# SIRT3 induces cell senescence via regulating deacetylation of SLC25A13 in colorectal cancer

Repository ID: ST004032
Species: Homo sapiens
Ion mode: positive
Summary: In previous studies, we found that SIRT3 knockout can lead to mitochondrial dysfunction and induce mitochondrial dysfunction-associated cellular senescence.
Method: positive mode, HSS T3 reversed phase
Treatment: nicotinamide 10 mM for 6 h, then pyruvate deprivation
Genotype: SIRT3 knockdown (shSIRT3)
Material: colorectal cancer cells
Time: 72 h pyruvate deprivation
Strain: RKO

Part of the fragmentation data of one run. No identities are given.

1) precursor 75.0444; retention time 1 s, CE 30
56.9653 8
57.0341 86
58.0294 19
58.0656 10
75.0444 999

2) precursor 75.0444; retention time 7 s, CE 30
56.9654 10
57.0341 86
58.0293 12
75.0444 999

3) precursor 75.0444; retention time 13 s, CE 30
57.0341 85
58.0294 14
58.0656 8
75.0445 999

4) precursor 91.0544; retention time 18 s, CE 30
56.9653 50
63.0332 31
65.0391 136
72.9375 679
73.0472 101
91.0539 999

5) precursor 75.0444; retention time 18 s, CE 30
56.9652 7
57.0341 75
58.0292 13
58.0657 8
75.0444 999

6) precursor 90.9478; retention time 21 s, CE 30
56.9654 122
63.0328 45
65.0391 227
72.9375 999
73.0472 193
90.9479 506

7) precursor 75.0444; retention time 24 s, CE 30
56.9653 7
57.0341 86
58.0293 7
58.0657 8
75.0444 999

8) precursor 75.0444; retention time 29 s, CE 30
57.0341 70
58.0294 13
58.0658 7
75.0444 999

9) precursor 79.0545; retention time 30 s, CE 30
51.0236 54
53.0028 185
53.0392 216
53.9980 28
56.9654 276
61.0112 95
63.9982 316
67.5104 82
76.5155 77
77.0389 64
79.0546 999

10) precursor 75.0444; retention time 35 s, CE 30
57.0341 78
58.0293 10
58.0656 10
75.0445 999

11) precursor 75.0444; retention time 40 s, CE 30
56.9653 11
57.0341 98
58.0292 18
58.0656 10
75.0444 999

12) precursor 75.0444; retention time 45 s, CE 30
56.9653 6
57.0341 80
58.0294 14
58.0658 7
75.0445 999

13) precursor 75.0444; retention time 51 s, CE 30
56.9653 7
57.0341 83
58.0294 13
58.0657 8
75.0444 999

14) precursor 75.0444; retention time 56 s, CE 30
56.9654 8
57.0341 88
58.0293 15
58.0656 8
68.9254 9
75.0445 999

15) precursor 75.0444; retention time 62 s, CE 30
57.0341 98
58.0294 17
58.0657 45
75.0445 999

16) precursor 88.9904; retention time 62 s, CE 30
61.0290 999
70.9801 54
72.0812 204
88.9905 108

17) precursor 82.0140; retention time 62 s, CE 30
55.0549 304
62.0242 42
71.0295 999
80.0347 319
80.0579 119

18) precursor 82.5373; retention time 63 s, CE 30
53.0028 47
55.0549 495
56.0501 129
62.0244 49
71.0295 999
72.0283 122
80.0347 346
80.0579 106
81.0335 46

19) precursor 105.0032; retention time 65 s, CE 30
68.9826 419
69.9833 42
86.9930 730
87.9934 66
105.0033 999

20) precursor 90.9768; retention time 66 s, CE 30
62.9822 237
63.0332 47
65.0391 504
72.9376 999
73.0472 392
90.9768 116

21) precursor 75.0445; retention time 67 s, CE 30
57.0341 124
58.0293 29
58.0658 102
69.0906 17
75.0445 999

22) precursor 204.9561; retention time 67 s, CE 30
90.9769 999

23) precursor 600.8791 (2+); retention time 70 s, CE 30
90.9769 438
158.9634 455
226.9505 999
294.9374 52
362.9246 209
430.9115 200
498.8994 47

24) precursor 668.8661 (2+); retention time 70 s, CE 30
158.9634 395
226.9505 999
294.9374 55
362.9245 248
430.9117 222
498.8991 65
566.8857 56

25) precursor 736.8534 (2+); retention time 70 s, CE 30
158.9634 370
226.9504 999
294.9375 55
362.9245 279
430.9116 257
498.8988 79
566.8856 81
634.8726 50
702.8593 41

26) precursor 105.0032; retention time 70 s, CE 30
68.9826 337
86.9929 630
87.9937 62
105.0032 999

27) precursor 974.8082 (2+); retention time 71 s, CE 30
158.9633 224
226.9503 999
294.9373 73
362.9244 366
430.9117 461
498.8988 170
566.8857 175
634.8723 85
702.8594 66
770.8466 40

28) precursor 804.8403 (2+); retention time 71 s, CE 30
158.9634 332
226.9504 999
294.9374 64
362.9245 309
430.9117 290
498.8989 97
566.8859 98
634.8725 73
702.8597 75
770.8466 47

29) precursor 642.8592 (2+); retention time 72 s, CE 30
90.9768 299
106.9505 204
158.9634 361
174.9373 163
226.9504 999
242.9243 484
294.9374 52
362.9243 244
378.8984 103
430.9115 216
446.8856 79
498.8990 68
566.8858 58

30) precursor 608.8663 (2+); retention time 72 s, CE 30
90.9768 380
106.9505 274
158.9634 409
174.9373 165
200.9515 46
226.9504 999
242.9242 515
294.9363 57
362.9245 234
378.8980 86
430.9114 215
446.8870 62
498.8990 66

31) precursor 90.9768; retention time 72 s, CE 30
62.9821 701
69.6451 510
69.6482 999

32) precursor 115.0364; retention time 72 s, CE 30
70.0657 999
86.9930 401
105.0033 434
115.0363 435

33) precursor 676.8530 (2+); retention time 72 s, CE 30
106.9504 185
158.9634 405
174.9374 127
226.9505 999
242.9244 468
294.9365 53
350.8318 48
362.9246 246
378.8980 103
430.9113 248
446.8862 91
498.9009 89
566.8877 70
786.7010 43
1086.6031 41

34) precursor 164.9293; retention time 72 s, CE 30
62.9823 168
164.9293 999

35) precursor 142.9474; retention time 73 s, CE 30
124.9371 999
142.9475 698

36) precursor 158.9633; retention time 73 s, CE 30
90.9768 999

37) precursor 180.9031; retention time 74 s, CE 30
69.0046 13
180.9032 999

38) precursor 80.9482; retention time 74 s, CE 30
68.9808 16
80.9482 999

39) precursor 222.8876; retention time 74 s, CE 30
96.9219 161
164.9294 999

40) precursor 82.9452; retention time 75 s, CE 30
68.4138 23
82.9452 999

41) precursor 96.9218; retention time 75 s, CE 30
55.1236 13
65.5861 13
68.5718 85
76.1134 13
96.9219 999

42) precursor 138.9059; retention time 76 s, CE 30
80.9482 999
81.0450 50

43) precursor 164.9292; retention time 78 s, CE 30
62.9823 186
120.0030 18
121.0068 17
164.9293 999

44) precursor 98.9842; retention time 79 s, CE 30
55.0548 7
79.0546 9
81.0702 57
98.9843 999

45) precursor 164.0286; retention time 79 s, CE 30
62.9823 742
120.0029 999
120.9658 83
164.0287 659

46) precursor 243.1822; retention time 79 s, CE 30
104.1070 999
105.1102 45

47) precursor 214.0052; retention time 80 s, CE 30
62.9822 5
159.9948 8
195.9947 14
214.0053 999

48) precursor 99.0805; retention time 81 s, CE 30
79.0547 196
81.0702 999
99.0805 217

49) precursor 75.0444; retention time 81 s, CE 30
57.0341 172
57.0534 30
58.0293 40
58.0374 10
58.0657 37
59.0735 13
75.0445 999

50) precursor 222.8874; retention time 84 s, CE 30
164.9293 999

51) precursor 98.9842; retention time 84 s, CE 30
55.0547 7
79.0547 10
81.0702 54
98.9843 999

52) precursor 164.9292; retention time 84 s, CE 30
62.9823 160
164.9293 999

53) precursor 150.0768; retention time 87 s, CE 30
150.0566 12
150.0768 999
150.1019 6

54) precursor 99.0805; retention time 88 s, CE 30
55.0548 143
79.0546 186
81.0702 999
99.0805 196

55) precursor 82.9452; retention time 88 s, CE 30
55.0549 251
56.0501 865
82.9452 999

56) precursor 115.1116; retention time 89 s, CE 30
70.0656 999

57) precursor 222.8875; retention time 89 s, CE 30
96.9219 55
164.9294 999
165.0540 40

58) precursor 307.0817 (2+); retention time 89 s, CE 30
76.0219 396
76.0397 250
84.0447 938
130.0494 999
131.0446 64
140.0160 56
144.0108 63
162.0212 365
177.0321 240
179.0477 587
211.0196 54
231.0424 302
233.0581 167
235.0193 148
243.0423 110
245.0584 52
257.0753 86
275.5661 89
288.8589 75
298.5685 52
307.0816 51
355.0723 212

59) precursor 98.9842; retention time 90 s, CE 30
55.0548 12
57.0343 7
79.0545 23
81.0702 112
98.9843 999

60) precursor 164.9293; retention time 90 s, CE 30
62.9823 165
120.0807 11
164.9294 999

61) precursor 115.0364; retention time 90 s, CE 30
70.0656 999

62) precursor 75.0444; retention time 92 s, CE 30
57.0341 227
57.0535 31
58.0293 63
58.0374 10
58.0657 55
58.9956 15
75.0445 999

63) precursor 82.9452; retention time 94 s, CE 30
53.0028 106
55.0549 365
56.0501 999
82.9452 930
